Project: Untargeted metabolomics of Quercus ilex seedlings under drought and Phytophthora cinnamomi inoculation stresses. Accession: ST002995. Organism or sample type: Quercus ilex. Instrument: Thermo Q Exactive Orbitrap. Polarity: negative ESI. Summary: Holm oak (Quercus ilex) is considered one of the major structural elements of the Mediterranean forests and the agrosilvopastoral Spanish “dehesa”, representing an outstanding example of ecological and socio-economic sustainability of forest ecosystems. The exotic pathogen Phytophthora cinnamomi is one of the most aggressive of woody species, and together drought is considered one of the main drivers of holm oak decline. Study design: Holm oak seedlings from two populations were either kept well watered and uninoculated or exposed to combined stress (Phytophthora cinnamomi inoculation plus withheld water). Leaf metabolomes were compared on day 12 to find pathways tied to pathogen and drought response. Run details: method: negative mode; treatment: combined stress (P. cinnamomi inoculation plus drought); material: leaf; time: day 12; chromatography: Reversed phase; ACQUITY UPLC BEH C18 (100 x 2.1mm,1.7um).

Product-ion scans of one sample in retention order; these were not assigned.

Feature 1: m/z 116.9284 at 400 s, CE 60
116.9286|999
99.9259|921

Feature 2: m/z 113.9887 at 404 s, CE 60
68.9958|999
69.9992|945
113.9890|56

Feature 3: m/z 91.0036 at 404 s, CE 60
80.2784|999
53.4299|905
57.7082|870
50.9737|840
64.5224|811

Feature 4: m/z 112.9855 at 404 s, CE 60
68.9958|999
112.9857|25

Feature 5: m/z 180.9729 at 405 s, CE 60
68.9958|999
112.9857|428
86.9865|196
78.9591|46
59.0138|34

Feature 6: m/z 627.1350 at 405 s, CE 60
315.0508|999
314.0432|743
243.0288|586
271.0251|538
68.9957|514
299.0201|293
255.0299|212
107.0142|205
112.9859|177
150.0324|156
78.9592|153
400.2787|146
604.3731|145
171.0429|142
242.0195|142
151.0033|133
250.0134|127
255.8319|126
58.0616|96
51.0292|89

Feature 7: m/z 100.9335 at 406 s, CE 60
100.9337|999
83.9310|169
73.0294|20
59.0138|11

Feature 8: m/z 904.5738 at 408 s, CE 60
68.9958|999
112.9857|709
790.5822|84
110.9758|26

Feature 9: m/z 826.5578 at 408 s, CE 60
790.5804|999
826.5539|418
225.1598|165
645.2763|153
636.0534|150
263.0132|140
555.1588|129
637.5483|129
444.7581|127
446.1780|127
716.4828|123
160.1936|123
165.0432|121
179.0394|114
73.9451|91

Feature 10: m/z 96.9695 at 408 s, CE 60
78.9591|999
96.9697|91

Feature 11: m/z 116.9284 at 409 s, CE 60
116.9286|999
99.9259|967

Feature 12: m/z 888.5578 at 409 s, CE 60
78.9591|999
96.9697|722

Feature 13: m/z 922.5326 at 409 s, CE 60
100.9337|999
115.9208|305
130.9443|232
99.9258|57

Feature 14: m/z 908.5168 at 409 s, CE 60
116.9287|999
99.9259|263

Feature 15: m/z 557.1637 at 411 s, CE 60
78.9591|999
96.9697|639

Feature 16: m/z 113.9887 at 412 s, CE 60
68.9958|999
69.9992|906
113.9890|42

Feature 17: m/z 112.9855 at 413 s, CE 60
68.9958|999
112.9857|23

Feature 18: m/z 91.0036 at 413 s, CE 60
65.7908|999
76.8922|901
84.6879|866
72.5902|857

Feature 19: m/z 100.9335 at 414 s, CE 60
100.9337|999
83.9309|183
73.0296|12
59.0139|6

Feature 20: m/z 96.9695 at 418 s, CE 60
78.9591|999
96.9697|84

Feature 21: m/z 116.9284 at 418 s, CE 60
116.9287|999
99.9259|897

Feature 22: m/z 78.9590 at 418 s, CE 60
78.9591|999
62.9641|9

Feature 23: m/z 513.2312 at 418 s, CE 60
68.9958|999
112.9857|480
78.9589|21

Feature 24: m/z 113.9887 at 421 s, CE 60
68.9958|999
69.9992|936
113.9890|49

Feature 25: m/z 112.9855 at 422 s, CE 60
68.9958|999
112.9857|25

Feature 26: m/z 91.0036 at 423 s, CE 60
69.4980|999

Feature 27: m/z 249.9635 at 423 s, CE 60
68.9958|999
112.9857|390
113.9890|382
69.9992|317
60.9872|273
154.9740|192
155.9775|182
58.9915|66

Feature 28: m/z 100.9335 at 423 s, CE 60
100.9337|999
83.9309|165
73.0295|17
59.0138|15
98.9321|6

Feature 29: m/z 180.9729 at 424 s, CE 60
68.9958|999
112.9857|437
86.9864|236
78.9591|40
71.0139|28

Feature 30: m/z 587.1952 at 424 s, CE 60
68.9958|999
112.9857|632
150.0324|27
195.0672|21
165.0568|21

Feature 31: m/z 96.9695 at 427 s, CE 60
78.9591|999
96.9697|86

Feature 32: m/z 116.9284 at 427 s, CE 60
116.9286|999
99.9259|922

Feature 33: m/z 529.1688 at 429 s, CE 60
78.9591|999
96.9697|613
68.9958|114
112.9856|53

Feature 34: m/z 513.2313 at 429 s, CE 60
68.9958|999
112.9857|391

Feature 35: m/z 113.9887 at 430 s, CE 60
68.9958|999
69.9992|951
113.9890|49

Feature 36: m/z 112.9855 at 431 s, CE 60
68.9958|999
112.9857|27

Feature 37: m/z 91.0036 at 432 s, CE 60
56.0937|999
77.2877|995
63.0285|973
63.8454|961
74.9658|855
51.1978|838
52.4756|831

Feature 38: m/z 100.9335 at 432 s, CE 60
100.9337|999
83.9310|179
73.0296|13
59.0138|11

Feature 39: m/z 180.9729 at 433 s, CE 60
68.9958|999
112.9857|417
86.9864|209
78.9591|31
71.0139|20

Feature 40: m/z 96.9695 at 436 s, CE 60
78.9591|999
96.9697|89

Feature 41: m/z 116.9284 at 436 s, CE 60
116.9287|999
99.9259|917

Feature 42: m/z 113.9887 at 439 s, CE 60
68.9958|999
69.9992|948
113.9890|47

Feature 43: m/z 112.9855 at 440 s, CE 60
68.9958|999
112.9857|26

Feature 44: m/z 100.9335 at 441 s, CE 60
100.9337|999
83.9310|152
73.0296|9
59.0138|8

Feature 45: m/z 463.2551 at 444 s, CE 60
59.0138|999
183.1397|977
71.0139|814
101.0243|424
85.0295|417
261.7921|378
73.0298|368
408.9419|354
309.2147|338
343.7299|336
313.3776|333
120.0698|329
398.0095|319
355.3241|314
89.0244|310

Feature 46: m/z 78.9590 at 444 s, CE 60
78.9592|999
62.9642|9

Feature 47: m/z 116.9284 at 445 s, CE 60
116.9287|999
99.9260|888

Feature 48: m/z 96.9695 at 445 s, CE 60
78.9592|999
96.9697|85

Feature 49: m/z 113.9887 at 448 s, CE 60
68.9959|999
69.9992|958
113.9890|55

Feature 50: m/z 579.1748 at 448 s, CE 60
100.9337|999
115.9208|263
130.9443|228
99.9259|109
116.9285|45

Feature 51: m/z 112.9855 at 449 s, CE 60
68.9958|999
112.9857|25
